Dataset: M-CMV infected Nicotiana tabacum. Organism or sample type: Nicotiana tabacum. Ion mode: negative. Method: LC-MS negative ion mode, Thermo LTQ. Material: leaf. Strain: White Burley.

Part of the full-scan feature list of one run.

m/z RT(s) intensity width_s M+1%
319.1 83 2.0e3 3 34
267.2 83 1.8e3 3 -
419.2 83 1.7e3 2 43
236.2 83 1.6e3 8 -
264.2 83 1.2e3 3 -
344.2 84 5.5e3 3 29
188.0 84 2.8e3 3 -
160.2 84 1.7e3 14 -
251.1 84 1.1e3 3 -
189.0 84 1.3e3 4 -
329.0 84 1.1e3 4 -
341.1 85 5.7e3 2 15
293.1 85 2.7e3 4 -
201.1 85 2.4e3 3 -
323.1 85 2.3e3 2 -
302.1 85 1.5e3 2 -
234.9 86 4.2e3 2 -
280.3 86 2.8e3 4 -
438.0 86 2.0e3 2 -
258.0 86 1.6e3 1 -
439.1 86 1.6e3 2 24
257.2 86 1.5e3 4 -
139.0 86 2.6e3 11 -
421.3 87 7.2e3 2 18
382.2 87 3.3e3 3 -
210.0 87 3.3e3 2 -
665.2 87 1.8e3 3 -
140.1 87 1.5e3 4 -
271.1 87 1.2e3 2 -
371.1 87 1.0e3 2 -
477.2 88 2.6e3 2 -
343.1 88 2.5e3 2 -
216.0 88 6.4e3 2 -
250.1 88 6.2e3 3 -
207.1 88 3.2e3 2 -
240.1 88 1.2e3 2 -
206.1 89 6.3e3 2 -
250.9 89 4.1e3 2 -
325.1 89 1.6e3 3 35
341.1 89 1.0e3 3 -
